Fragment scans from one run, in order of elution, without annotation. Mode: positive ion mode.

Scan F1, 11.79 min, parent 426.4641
- 33-100%: 338.3746, 356.3854
- 8-33%: 300.3227, 339.3790, 340.3898, 357.3905, 426.4589
- 0-8%: 143.1671, 156.1680, 212.2421, 226.2488, 240.2638, 254.2867, 268.2965, 272.2893, 273.2943, 282.3130, 286.3114, 296.3357, 301.3246, 302.3208, 324.3586, 382.4366, 383.4388

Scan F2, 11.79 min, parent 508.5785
- 33-100%: 508.5778
- 8-33%: 356.3857
- 0-8%: 256.2955, 272.2923, 284.3268, 338.3765, 339.3783, 357.3875

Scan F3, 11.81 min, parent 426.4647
- 33-100%: 338.3758, 356.3884
- 8-33%: 226.2545, 272.2946, 282.3167, 300.3239, 339.3793, 340.3908, 357.3880, 426.4654
- 0-8%: 100.1093, 156.1732, 170.1895, 184.2051, 212.2381, 254.2814, 268.2984, 269.3045, 273.2996, 301.3258, 324.3569, 341.3979, 358.3981, 382.4363, 424.4823

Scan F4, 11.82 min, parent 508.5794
- 33-100%: 356.3864, 508.5790
- 0-8%: 256.2984, 284.3312, 338.3765, 340.3875, 357.3919

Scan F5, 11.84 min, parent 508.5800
- 33-100%: 356.3875, 508.5802
- 0-8%: 256.2990, 284.3298, 338.3762, 357.3921

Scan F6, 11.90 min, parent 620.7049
- 33-100%: 620.7043
- 8-33%: 300.3246
- 0-8%: 282.2716, 282.3172, 284.3379, 300.2859, 310.3055, 338.3706, 340.3893, 349.9760, 353.9486, 391.3002, 393.9584, 405.2824, 413.9739, 415.9685, 455.9871, 457.9875, 475.9735, 477.9852, 537.6143, 539.9338, 540.0060, 553.0103, 558.0101, 558.9945, 604.6484, 618.6904

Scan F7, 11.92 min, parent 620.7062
- 33-100%: 620.7062
- 8-33%: 300.3225
- 0-8%: 126.9870, 138.1212, 209.9731, 219.0588, 222.9807, 282.3185, 284.3236, 298.3105, 301.3292, 312.3625, 331.9497, 339.3434, 340.4054, 348.0738, 376.2426, 384.4223, 393.9726, 395.9888, 415.9858, 436.0260, 475.9952, 477.9899, 537.6217, 540.0051, 558.0342, 618.6752

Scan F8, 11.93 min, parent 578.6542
- 33-100%: 578.6550
- 8-33%: 300.3232, 576.6432
- 0-8%: 123.1223, 191.0632, 239.2392, 240.2859, 257.2717, 258.2683, 267.2658, 268.2984, 269.3093, 270.2775, 270.3109, 284.3319, 296.3253, 301.3273, 322.3297, 323.3340, 324.3620, 326.3777, 327.3868, 338.3708, 352.4046, 562.6288, 563.6301, 576.3099, 576.4269

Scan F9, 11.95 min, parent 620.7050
- 33-100%: 620.7044
- 8-33%: 300.3240
- 0-8%: 99.1164, 118.0030, 282.3180, 284.3299, 298.3076, 301.3230, 312.3654, 331.9608, 338.3813, 340.3873, 351.9568, 352.3669, 356.3871, 384.4310, 393.9691, 413.9705, 415.9848, 455.9764, 475.9854, 477.9828, 478.0580, 478.9892, 540.0018, 558.0132, 604.6476, 618.6912

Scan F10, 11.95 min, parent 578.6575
- 33-100%: 578.6570
- 8-33%: 300.3253
- 0-8%: 99.1174, 239.2373, 267.2729, 268.3008, 270.3105, 271.3178, 272.2988, 282.3119, 295.3043, 296.3273, 297.3418, 301.3284, 306.9000, 312.3688, 323.3314, 324.3632, 326.3751, 331.2810, 338.3792, 340.3952, 350.1705, 352.3976, 426.4646, 562.6284, 563.6342, 576.6465

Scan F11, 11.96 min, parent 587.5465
- 33-100%: 587.5488
- 8-33%: 135.9718, 253.0906, 283.2944, 284.3290, 340.3919, 356.3862, 584.5889, 585.6177

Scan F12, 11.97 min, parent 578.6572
- 33-100%: 578.6577
- 8-33%: 300.3242
- 0-8%: 113.1318, 123.0481, 239.2327, 256.3000, 267.2491, 268.3067, 270.3127, 282.3160, 283.3212, 284.3210, 294.3091, 295.2928, 296.3314, 301.3287, 312.3640, 323.3224, 324.3578, 326.3538, 326.3741, 328.8875, 338.3927, 352.3879, 562.6337, 563.6321, 563.6739, 576.6412

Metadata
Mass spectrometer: maXis
This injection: run type: blank; method: C18 reverse phase, ESI positive, maXis Q-TOF
Dataset: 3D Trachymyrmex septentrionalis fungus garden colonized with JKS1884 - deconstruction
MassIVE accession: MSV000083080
